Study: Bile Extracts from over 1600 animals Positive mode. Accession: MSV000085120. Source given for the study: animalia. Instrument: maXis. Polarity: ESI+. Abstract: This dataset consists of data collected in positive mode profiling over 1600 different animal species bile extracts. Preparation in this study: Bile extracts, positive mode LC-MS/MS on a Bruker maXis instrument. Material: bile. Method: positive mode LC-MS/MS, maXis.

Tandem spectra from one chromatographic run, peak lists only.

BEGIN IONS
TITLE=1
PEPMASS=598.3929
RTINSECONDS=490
149.0122 8
158.9406 8
177.1097 7
188.1032 7
190.9223 13
196.8660 7
200.9161 28
200.9512 100
206.8925 11
216.9253 23
221.1373 9
226.9391 9
236.9170 8
240.9745 8
241.0656 8
242.9355 9
258.9074 9
268.8895 7
270.9662 10
275.8034 8
326.8506 11
326.8962 15
356.9569 7
375.1653 8
394.8719 21
428.9723 7
463.2515 7
510.8309 7
539.3729 9
595.4142 8
END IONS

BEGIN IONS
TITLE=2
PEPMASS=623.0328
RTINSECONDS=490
125.9894 5
158.9638 7
216.9230 13
226.9454 11
247.9219 7
267.9322 4
269.9413 6
289.9413 11
290.9187 6
291.9403 4
311.9423 5
329.9542 6
331.9534 13
351.9596 10
352.9438 5
353.9617 7
354.9416 5
373.9649 6
393.9733 21
411.9766 5
413.9827 8
415.9664 11
455.9805 20
457.9832 6
475.9879 17
476.9918 4
477.9880 43
478.9833 8
493.9656 5
539.9238 10
540.0052 100
540.9485 5
541.0002 10
558.0038 26
559.0081 6
623.0304 93
END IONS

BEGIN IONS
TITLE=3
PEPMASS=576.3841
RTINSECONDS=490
135.0052 2
175.0964 3
188.0985 5
200.9467 2
216.9261 3
226.9468 3
243.9269 2
246.0841 2
248.8846 3
291.9565 2
297.3084 2
301.1341 3
393.3061 2
419.2274 2
421.2479 3
515.3433 2
522.2621 2
569.3230 2
573.4048 3
573.4515 2
574.3864 2
574.4447 2
574.5412 2
576.3815 100
END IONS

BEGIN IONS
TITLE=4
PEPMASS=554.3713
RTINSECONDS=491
133.0829 1
158.9653 3
176.0379 1
177.1153 3
195.1288 1
203.1080 2
206.9016 1
216.8881 2
216.9212 8
219.0082 1
221.1274 1
226.9518 10
227.2119 1
227.9456 1
275.8249 1
326.2240 2
333.1992 2
393.2892 2
474.7973 1
481.2594 1
551.3885 5
551.6443 1
552.2709 3
552.3881 2
554.3709 100
END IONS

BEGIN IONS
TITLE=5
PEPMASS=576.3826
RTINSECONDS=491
133.0835 6
134.9994 9
140.0666 6
157.0828 12
166.0570 8
174.0592 5
180.8921 9
196.8656 12
200.9531 6
216.9142 7
221.1360 8
226.9516 9
244.9805 6
270.9286 6
455.3637 5
509.3191 6
568.3170 6
573.4160 13
573.4893 8
574.3823 6
576.3855 100
END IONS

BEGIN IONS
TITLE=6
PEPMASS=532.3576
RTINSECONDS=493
133.0870 1
135.0010 1
158.9639 1
166.0867 1
177.1147 1
190.9258 1
192.9200 1
200.9507 7
202.9502 1
221.1383 1
226.9508 1
258.9139 1
283.1760 1
326.9005 1
333.1846 1
377.2033 1
481.2611 1
529.4055 1
530.3785 1
530.4144 2
532.3569 100
END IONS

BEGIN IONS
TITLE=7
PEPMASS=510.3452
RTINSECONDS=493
133.0877 2
177.0121 1
190.9226 1
196.8189 1
200.9484 1
222.9265 1
232.1120 1
240.2790 1
268.2883 1
319.2235 1
333.1832 1
347.1670 1
377.1741 1
377.2092 1
378.2313 1
393.2934 1
401.9220 1
421.2330 1
469.3864 1
507.3358 1
508.5768 4
510.3447 100
END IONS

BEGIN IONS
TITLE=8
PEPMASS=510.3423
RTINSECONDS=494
133.0826 3
135.0035 2
176.0614 1
199.0394 1
256.2654 1
301.2054 1
333.1859 1
334.1961 1
375.0976 1
393.3035 2
404.3268 1
467.3483 2
468.3556 2
469.3602 1
490.4290 2
507.3696 1
508.2666 2
508.5507 5
508.5853 7
510.3424 100
END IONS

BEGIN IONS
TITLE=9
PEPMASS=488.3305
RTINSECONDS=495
133.0421 1
133.0814 2
158.9626 7
184.8880 1
207.8922 1
216.9186 8
218.9153 2
226.9167 1
226.9503 5
233.1198 1
255.1208 1
271.1570 1
283.1851 2
356.9851 1
428.2599 1
431.3039 1
437.2204 1
481.2594 2
485.3508 2
486.3234 2
486.4764 1
488.3291 100
END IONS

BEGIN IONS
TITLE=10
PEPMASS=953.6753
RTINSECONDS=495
133.0908 1
158.9642 1
177.1124 1
200.9570 2
216.9240 2
218.9099 1
226.9464 6
294.9409 1
342.3595 2
342.8650 2
352.9026 1
352.9473 1
376.8690 1
406.9479 1
410.8717 1
413.2551 2
420.8886 2
436.9035 1
490.3207 1
546.8465 1
555.8295 1
559.5051 1
709.3954 1
750.5084 1
756.5653 1
757.5485 1
776.5922 2
777.5726 1
782.5696 1
912.6661 1
953.6767 100
END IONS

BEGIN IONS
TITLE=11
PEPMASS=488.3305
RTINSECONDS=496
158.9626 46
200.9414 17
216.8888 18
216.9243 100
218.9192 21
226.9532 59
227.9594 12
233.1068 23
255.9667 13
289.1452 14
308.9785 11
355.9254 12
379.2603 13
429.3277 14
485.3797 17
488.3342 85
END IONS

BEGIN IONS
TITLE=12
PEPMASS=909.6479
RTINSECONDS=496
190.9214 1
200.9539 1
216.9261 1
226.9170 1
226.9505 3
270.9866 1
283.0134 4
368.8747 1
649.5057 1
724.5463 1
782.5521 1
909.6501 100
END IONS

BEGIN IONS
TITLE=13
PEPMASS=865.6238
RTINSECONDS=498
184.0716 1
216.9171 1
226.9183 1
226.9480 1
625.5208 1
749.5173 1
808.5601 1
808.5895 1
865.6214 100
END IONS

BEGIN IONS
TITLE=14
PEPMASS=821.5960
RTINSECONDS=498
184.0726 1
226.9490 1
463.2186 1
821.5961 100
END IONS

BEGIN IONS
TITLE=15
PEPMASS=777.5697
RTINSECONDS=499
184.0740 1
777.5687 100
END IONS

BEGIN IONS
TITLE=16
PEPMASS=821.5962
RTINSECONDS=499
109.1017 1
140.0619 1
146.9778 1
148.9619 1
158.9690 1
184.0743 4
185.0736 1
200.9549 2
216.9173 4
218.9170 1
226.9182 1
226.9530 4
264.9418 1
270.9763 1
276.8872 1
294.9323 1
311.2926 1
336.9219 1
362.9323 2
410.8602 1
412.8232 1
460.9606 1
463.2141 2
464.1956 1
481.2043 1
483.2691 1
756.5350 1
761.5648 1
818.7472 1
819.5218 1
819.5745 1
821.5966 100
END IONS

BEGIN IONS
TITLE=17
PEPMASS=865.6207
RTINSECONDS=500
125.0938 4
146.9804 16
158.9654 13
162.0466 8
178.0390 5
182.9102 4
184.0769 7
192.9168 4
200.0125 4
200.9518 9
206.8918 6
207.9851 6
216.9224 12
218.9188 14
226.9250 6
226.9540 18
258.9081 5
260.9527 6
336.9384 5
368.8813 5
386.8595 4
410.8349 6
443.2461 5
443.3108 5
462.8676 4
536.7951 6
625.5145 9
733.4653 5
733.5312 11
749.4814 4
749.5203 5
808.5775 10
865.6252 100
END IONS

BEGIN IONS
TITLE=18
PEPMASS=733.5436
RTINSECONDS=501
184.0742 3
200.9503 1
733.5427 100
END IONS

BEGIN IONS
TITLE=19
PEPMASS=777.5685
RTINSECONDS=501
109.0980 1
146.9585 1
146.9835 3
158.9678 3
167.9830 2
176.0551 1
179.0387 1
184.0396 2
184.0698 10
185.0620 2
190.9223 1
200.9563 3
216.9218 2
226.9525 6
242.9439 2
310.9302 2
320.9032 1
336.9246 2
339.2884 5
368.8889 3
370.8894 1
378.9080 2
604.7982 1
774.5378 2
775.5348 2
777.5693 100
END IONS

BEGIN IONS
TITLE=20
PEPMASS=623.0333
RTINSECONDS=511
158.9633 5
191.9595 5
204.9739 6
216.9216 13
226.9519 12
245.9294 5
269.9388 9
289.9413 12
290.9228 5
291.9437 8
309.9449 7
329.9525 6
331.9529 15
333.9501 8
351.9426 11
373.9516 5
391.9771 7
393.9673 21
411.9677 5
413.9770 24
414.9658 5
415.9724 17
416.9576 7
455.9251 7
455.9832 13
456.9906 5
457.9825 9
476.0011 24
477.9803 34
478.9829 7
539.8889 5
540.0028 100
541.0078 15
558.0140 34
559.0289 5
623.0336 88
END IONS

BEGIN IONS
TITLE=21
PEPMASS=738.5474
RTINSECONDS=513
96.0854 2
104.1061 2
124.9972 2
137.0065 2
158.9608 2
175.0371 3
184.0755 18
185.0752 5
196.8645 2
200.9493 10
206.8945 3
210.9910 2
216.9200 5
226.9409 5
306.2123 3
457.3667 2
464.2794 3
484.3141 3
522.8861 2
576.4826 2
677.4412 2
683.4984 3
735.5171 4
735.6512 2
738.5516 100
END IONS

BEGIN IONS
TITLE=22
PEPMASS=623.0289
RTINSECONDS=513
125.9903 5
167.9960 5
204.9734 7
216.9198 9
226.9530 12
247.9377 5
269.9444 6
287.9459 6
289.9464 8
290.9283 8
291.9401 9
309.9387 5
329.9576 8
331.9470 21
333.9506 8
349.9649 7
351.9547 18
353.9543 11
354.9431 7
373.9665 6
393.9651 31
395.9247 5
395.9627 6
413.9776 20
414.9566 5
415.9650 25
455.9870 20
457.9814 6
475.9890 27
477.9830 51
478.9678 8
540.0016 100
541.0089 11
558.0191 35
559.0118 6
623.0275 89
END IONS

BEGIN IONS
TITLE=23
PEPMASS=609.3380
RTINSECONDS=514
140.0657 3
158.9621 4
200.9057 5
200.9523 42
201.9503 2
205.0076 2
208.8940 4
216.8999 3
216.9199 2
221.9875 2
226.9454 3
234.9226 2
266.8836 3
280.8369 2
283.2598 17
284.2567 8
336.9106 2
357.2748 2
358.2745 2
606.4486 3
607.3289 8
609.3393 100
END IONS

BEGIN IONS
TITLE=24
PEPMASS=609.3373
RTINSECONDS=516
134.9964 4
158.9680 6
183.0641 6
189.1566 5
200.9503 49
208.8819 9
211.0876 4
216.9222 7
218.9220 5
226.9437 7
242.0607 5
255.2277 5
274.8334 4
278.9834 6
283.2035 4
283.2585 44
283.3030 6
284.2517 9
299.1145 4
326.8428 4
336.9141 4
338.9198 4
369.3303 4
407.2339 4
606.3771 4
607.3854 4
607.5431 4
609.3414 100
END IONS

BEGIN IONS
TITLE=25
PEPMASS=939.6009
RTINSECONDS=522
120.9865 5
135.0032 9
164.9968 5
200.9552 8
208.8778 6
216.9200 13
218.9233 6
219.0766 5
219.1666 5
226.9499 24
284.9030 6
286.9733 8
311.2672 6
336.9001 5
336.9355 7
352.9092 8
394.8734 6
410.8609 9
412.8562 8
460.7942 5
462.8690 8
530.8724 6
556.8821 6
569.4188 6
605.5593 6
625.4742 6
763.4268 6
819.5567 6
937.5873 30
939.6072 100
END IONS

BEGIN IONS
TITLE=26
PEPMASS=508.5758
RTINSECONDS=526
165.0922 5
171.0104 7
176.0586 12
204.0663 5
206.8981 5
220.0689 5
236.9932 5
248.8884 5
256.2650 8
256.2926 8
274.2628 9
283.2598 15
337.3219 5
371.1398 7
469.3227 5
469.3706 8
505.3770 5
508.5776 100
END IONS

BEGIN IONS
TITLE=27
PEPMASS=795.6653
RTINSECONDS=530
135.0035 10
146.9964 5
158.9626 11
184.0674 19
185.0749 13
200.9547 14
206.8920 5
208.8932 5
216.9196 15
218.9161 10
226.9458 19
256.8081 6
260.9424 7
270.9596 5
352.3155 4
374.7351 4
394.7886 5
394.8820 5
400.8092 5
400.8597 5
410.8691 4
454.7920 5
454.8501 5
456.8390 4
459.2435 20
460.2534 7
539.3673 5
601.4322 5
737.4592 5
749.4366 4
793.6398 6
795.6644 100
END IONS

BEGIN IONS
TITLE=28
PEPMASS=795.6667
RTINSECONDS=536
140.9040 2
158.9599 3
184.0697 6
185.0843 2
190.9219 3
200.9517 7
216.8744 3
216.9244 13
218.9094 5
226.9547 5
262.9378 3
270.9748 6
272.9533 2
320.9123 2
336.9233 2
339.2926 2
343.0263 2
388.8526 2
400.8294 2
429.3365 2
459.2507 3
591.5073 2
793.5883 3
793.6686 3
795.6704 100
END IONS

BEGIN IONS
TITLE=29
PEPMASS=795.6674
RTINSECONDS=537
158.9633 4
184.0672 2
190.9145 2
200.9400 4
208.8979 2
216.8965 6
216.9205 10
226.9567 6
250.8810 4
258.9419 4
260.8211 2
264.8614 3
266.8460 4
270.9916 6
274.8792 2
284.9194 3
317.1467 3
326.9066 2
339.2891 3
342.8691 3
370.8678 2
385.2885 4
399.2037 3
429.3343 3
441.2258 2
459.2451 5
530.8753 2
737.5455 2
793.5441 7
793.5987 3
793.6525 3
795.6713 100
END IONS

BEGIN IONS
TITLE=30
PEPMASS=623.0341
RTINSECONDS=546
121.1039 6
149.0940 7
158.9653 39
176.0633 7
200.9546 17
206.8813 13
216.8781 14
216.9196 69
218.9091 11
226.9519 100
227.9499 10
243.9340 6
274.9345 7
283.2728 7
284.8997 8
294.9428 8
335.2391 8
352.8892 20
352.9536 8
353.2426 10
354.8944 7
393.9831 8
415.9697 6
420.8825 9
455.9779 15
457.9889 8
475.9799 12
477.9469 10
477.9763 13
478.9557 9
539.8829 7
540.0065 65
558.0086 16
619.5529 7
621.4738 10
623.0347 97
END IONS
